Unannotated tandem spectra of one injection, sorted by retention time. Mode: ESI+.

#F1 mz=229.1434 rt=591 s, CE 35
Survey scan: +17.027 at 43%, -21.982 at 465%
71.0134: 13
83.0697: 45
100.9795: 26
111.1003: 51
129.0169: 326
130.1748: 14
141.0855: 43
146.9429: 378
155.1020: 10
182.1291: 13
182.9661: 28
186.9449: 54
188.0446: 13
193.0672: 110
194.0913: 13
211.0491: 999
212.1424: 90
213.0927: 10

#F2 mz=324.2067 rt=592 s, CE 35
212.2340: 44
268.1590: 999
269.2030: 162
279.1471: 85
282.9000: 47
305.0748: 12

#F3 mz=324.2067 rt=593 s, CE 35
212.0256: 50
268.1776: 999
269.1700: 143
277.1306: 11
278.9577: 132
282.9107: 44
304.9603: 19
306.2073: 15

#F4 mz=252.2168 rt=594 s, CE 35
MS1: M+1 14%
207.0719: 999
208.1961: 109
209.0890: 12
211.1799: 29
234.9898: 20

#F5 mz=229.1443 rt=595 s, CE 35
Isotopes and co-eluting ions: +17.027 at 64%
82.9435: 38
101.1082: 31
111.0134: 51
128.9879: 350
130.1022: 16
141.1090: 45
147.0228: 374
148.0366: 15
155.1487: 17
173.1575: 14
183.1664: 29
184.1318: 11
187.0307: 53
193.1337: 117
211.0271: 999
212.0392: 92
213.1079: 11
214.0215: 11

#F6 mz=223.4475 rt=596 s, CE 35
177.1370: 18
205.1153: 25
207.1074: 999

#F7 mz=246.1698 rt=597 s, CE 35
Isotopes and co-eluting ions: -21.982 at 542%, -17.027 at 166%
171.1226: 17
198.9831: 15
200.2195: 11
200.9944: 10
205.0929: 24
206.0521: 38
227.0098: 23
229.0240: 999
230.1936: 30

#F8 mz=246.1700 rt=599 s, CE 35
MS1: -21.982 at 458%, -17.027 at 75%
199.0876: 18
200.1117: 11
205.0128: 16
205.9607: 32
227.1493: 19
229.0282: 999
230.0625: 23

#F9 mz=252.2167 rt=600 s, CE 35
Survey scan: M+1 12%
150.9723: 14
197.0704: 18
207.0508: 999
208.1418: 150
209.0638: 12
211.0879: 17
235.0821: 20

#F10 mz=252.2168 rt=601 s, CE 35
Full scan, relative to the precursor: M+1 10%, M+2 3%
151.1008: 13
207.0896: 999
208.0919: 92
209.2009: 10
213.0853: 10
235.0153: 25
236.0392: 25

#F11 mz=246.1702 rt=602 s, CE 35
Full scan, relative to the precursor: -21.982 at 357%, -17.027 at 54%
171.1861: 10
199.0439: 21
200.1222: 14
200.9952: 18
205.1229: 25
205.9783: 44
226.9284: 20
229.0471: 999
230.2010: 29

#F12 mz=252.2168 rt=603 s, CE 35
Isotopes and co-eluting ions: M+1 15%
151.1638: 11
197.2185: 13
207.1283: 999
208.1352: 112
209.1949: 21
211.1233: 10
234.9790: 35
236.0575: 10

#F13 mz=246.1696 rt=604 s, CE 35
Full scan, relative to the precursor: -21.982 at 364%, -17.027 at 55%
171.1917: 14
199.0786: 23
200.2273: 22
201.0401: 16
205.1533: 37
206.0210: 37
226.9442: 27
228.1047: 31
229.1157: 999
230.1281: 36

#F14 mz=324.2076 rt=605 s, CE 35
212.1142: 40
268.1875: 999
269.3021: 163
278.9248: 113
282.9599: 74
305.9431: 14
307.1027: 12

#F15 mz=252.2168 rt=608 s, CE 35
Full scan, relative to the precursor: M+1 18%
207.0925: 999
208.0717: 135
209.0856: 16
210.9403: 22
235.1469: 13
236.0518: 18

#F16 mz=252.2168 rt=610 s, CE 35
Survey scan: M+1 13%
151.1603: 16
207.1093: 999
208.1096: 117
210.9772: 19
213.0545: 11
235.1052: 33

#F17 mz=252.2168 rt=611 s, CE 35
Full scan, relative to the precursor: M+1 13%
193.0398: 10
197.2462: 18
207.1112: 999
208.1413: 125
209.2014: 12
211.0767: 12
235.1411: 24

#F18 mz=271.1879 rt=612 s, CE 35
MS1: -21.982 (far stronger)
85.0543: 162
103.1385: 37
127.0586: 303
143.1903: 65
176.9872: 30
178.1771: 67
183.2024: 25
185.0769: 46
187.1247: 28
188.9416: 26
197.0712: 49
201.1168: 40
207.0802: 35
208.0281: 37
210.1130: 44
210.9251: 62
217.1314: 34
223.9309: 128
224.9950: 276
226.2149: 66
227.1198: 121
229.0848: 863
230.0748: 353
230.9403: 864
235.1364: 125
239.1120: 68
242.2499: 41
243.0562: 60
247.9368: 149
248.8624: 69
251.3004: 107
252.3110: 344
253.1096: 999
254.1442: 196
255.0520: 146
255.9632: 51

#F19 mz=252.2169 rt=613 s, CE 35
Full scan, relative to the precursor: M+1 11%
150.9543: 14
193.1241: 11
197.1750: 16
207.0634: 999
208.1616: 107
209.1003: 14
211.0105: 15
228.8779: 10
235.1336: 14

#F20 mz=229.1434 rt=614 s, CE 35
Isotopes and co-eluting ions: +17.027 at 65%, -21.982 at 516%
83.1044: 29
101.0906: 23
111.0408: 46
129.0103: 342
130.1328: 20
141.1228: 33
147.0218: 422
148.0427: 10
155.1484: 11
172.7982: 12
183.1206: 32
186.9305: 109
187.9642: 12
189.0025: 11
193.0704: 113
211.0592: 999
212.0714: 56
213.0037: 16

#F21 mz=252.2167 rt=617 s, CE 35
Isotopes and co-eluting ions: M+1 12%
197.0646: 12
207.0697: 999
208.0688: 123
209.2060: 12
211.0062: 18
212.9172: 13
235.0364: 25
236.1244: 14

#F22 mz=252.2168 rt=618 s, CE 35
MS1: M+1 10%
196.9726: 19
207.0511: 999
208.1279: 99
211.0756: 30
235.2399: 30

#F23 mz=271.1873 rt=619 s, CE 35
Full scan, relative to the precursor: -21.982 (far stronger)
126.9227: 350
135.0787: 59
153.0918: 38
154.9268: 26
158.1586: 38
173.1181: 31
176.9084: 26
193.0608: 30
195.8499: 32
203.1588: 33
210.1444: 44
213.0436: 32
216.1431: 49
225.0603: 98
226.1117: 143
227.1780: 69
228.0661: 60
228.9963: 528
229.8712: 494
230.9510: 936
235.1939: 149
236.2339: 27
238.1972: 28
239.1166: 33
240.1638: 32
242.2754: 93
243.2068: 76
244.1635: 58
246.9934: 71
247.8146: 30
248.8775: 42
251.2176: 26
252.1392: 144
253.1137: 999
253.9641: 418
254.9020: 54

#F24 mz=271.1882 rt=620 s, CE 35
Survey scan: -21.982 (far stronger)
85.0891: 169
97.9737: 32
102.9157: 22
111.9592: 22
127.1411: 202
135.0291: 65
140.9814: 50
147.1152: 25
159.1597: 42
177.1607: 43
179.0551: 37
187.1263: 31
198.2491: 67
207.1124: 37
210.8630: 60
213.0901: 42
217.1993: 23
224.0345: 100
224.9899: 240
226.2261: 38
227.1718: 91
228.9599: 999
230.0022: 475
231.0525: 763
235.8930: 34
240.2706: 59
242.0088: 38
242.9583: 46
246.8772: 100
248.9669: 63
251.8846: 357
253.0874: 830
254.1100: 271
255.0651: 163
257.2778: 36
266.9521: 23

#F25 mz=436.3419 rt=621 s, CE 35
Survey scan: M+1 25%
149.1087: 24
278.9553: 20
390.9696: 999
392.0405: 61

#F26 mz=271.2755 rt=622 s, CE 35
123.1297: 23
127.0119: 202
147.0815: 77
158.1662: 25
158.9965: 19
170.0577: 19
179.1302: 64
180.2047: 42
181.0119: 30
183.0629: 43
192.2005: 56
197.0358: 43
199.0636: 58
206.9893: 32
209.9780: 36
211.1313: 77
211.9541: 61
222.7504: 20
224.0625: 83
225.1431: 285
226.2429: 60
227.0609: 66
229.0052: 781
229.9741: 311
230.9198: 916
237.1160: 34
242.0153: 33
243.9773: 24
246.9613: 57
248.8365: 97
251.1031: 46
252.1205: 270
252.9388: 999
254.0653: 218
254.9843: 171
255.7940: 27

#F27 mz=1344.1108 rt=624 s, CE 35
1298.1393: 999
1328.0076: 391

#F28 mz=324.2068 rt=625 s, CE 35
212.1939: 42
268.1656: 999
269.2879: 198
277.0057: 15
278.9123: 117
281.9829: 15
282.9467: 71

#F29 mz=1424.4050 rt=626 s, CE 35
511.8599: 10
654.6833: 10
754.9236: 11
766.1057: 29
766.9453: 15
845.9572: 20
864.0835: 13
865.8877: 56
866.7761: 29
878.0127: 77
965.9681: 25
966.9829: 14
977.9459: 143
978.8496: 50
1077.9701: 162
1078.9065: 60
1089.9482: 319
1090.9928: 28
1177.8427: 39
1179.4398: 28
1189.8248: 506
1190.8862: 149
1191.9696: 36
1289.8479: 453
1290.9502: 117
1292.0898: 18
1421.9249: 999

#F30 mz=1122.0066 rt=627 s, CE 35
442.8629: 21
555.2191: 12
566.1610: 14
632.8602: 15
666.0511: 45
667.1031: 20
678.1752: 28
746.0528: 23
754.1511: 16
757.9297: 18
766.0407: 49
766.8499: 22
776.1011: 10
778.0139: 92
779.0701: 26
789.9799: 78
791.0156: 21
858.1394: 23
870.0808: 26
878.0060: 194
878.9060: 79
879.7592: 12
889.9630: 290
891.1519: 69
970.1721: 28
971.0817: 14
989.9706: 999
990.9886: 144
991.9963: 57

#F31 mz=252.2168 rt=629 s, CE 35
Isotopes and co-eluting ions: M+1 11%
197.1689: 17
207.0973: 999
208.1111: 120
211.0049: 11
235.1496: 11

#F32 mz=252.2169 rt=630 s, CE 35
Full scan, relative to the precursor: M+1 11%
151.1337: 20
207.0706: 999
208.1105: 126
209.1700: 17
211.0287: 21
235.0696: 20
236.0733: 10

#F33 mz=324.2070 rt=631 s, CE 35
212.1513: 42
268.1530: 999
269.2070: 174
279.0027: 120
280.1107: 11
282.0598: 11
283.0662: 65
305.0393: 11
306.0126: 21

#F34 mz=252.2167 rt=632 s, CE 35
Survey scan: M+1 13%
193.0975: 12
197.1819: 15
207.0977: 999
208.1135: 108
210.9576: 16
235.0976: 25

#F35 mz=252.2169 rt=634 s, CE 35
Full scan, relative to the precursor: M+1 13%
207.1056: 999
208.1175: 103
235.1393: 25

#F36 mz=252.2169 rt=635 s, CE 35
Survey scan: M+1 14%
197.1485: 13
207.0249: 999
208.0331: 97
209.0892: 12
211.0363: 13
235.1491: 21

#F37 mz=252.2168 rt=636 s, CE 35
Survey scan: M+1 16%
151.0878: 14
197.1340: 12
207.0259: 999
208.0963: 99
234.9858: 17
236.1456: 10

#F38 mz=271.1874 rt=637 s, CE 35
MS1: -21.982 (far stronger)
85.0976: 139
99.1307: 37
127.0950: 200
130.0980: 78
135.0465: 65
140.9144: 44
147.0768: 36
159.0430: 25
181.1896: 27
189.1130: 32
197.2237: 30
201.2203: 26
207.2244: 52
209.2324: 24
211.0383: 103
215.2392: 45
223.8784: 34
224.9964: 196
226.2181: 74
229.0511: 798
229.9543: 371
230.9647: 958
235.1304: 161
236.8147: 73
238.7364: 98
240.1686: 25
242.1633: 44
246.9026: 109
248.7909: 162
250.0841: 28
251.3136: 48
252.2251: 175
253.1897: 999
254.2221: 213
255.0208: 85
256.7435: 47

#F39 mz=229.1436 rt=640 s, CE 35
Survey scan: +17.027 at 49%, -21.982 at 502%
71.0854: 13
83.0294: 33
100.9492: 23
111.0403: 46
129.0292: 357
130.1142: 14
141.0907: 39
147.0081: 361
172.9951: 11
182.9480: 36
186.9505: 99
189.0676: 11
193.0673: 115
194.1029: 10
211.0654: 999
212.1970: 91
213.1689: 12

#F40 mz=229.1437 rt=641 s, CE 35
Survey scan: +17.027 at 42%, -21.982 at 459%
70.9648: 10
82.9488: 49
100.9398: 24
111.0719: 54
129.0056: 370
141.1323: 39
146.9674: 436
148.0535: 15
172.9322: 12
183.0649: 43
186.8137: 89
187.9547: 16
189.0173: 18
193.0235: 142
201.0906: 16
211.1186: 999
212.1007: 67
213.1552: 15

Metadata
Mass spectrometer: LTQ-FT (Thermo Fisher Scientific)
Sample: blank injection
Study: Lotus japonicus flower metabolite analysis
Repository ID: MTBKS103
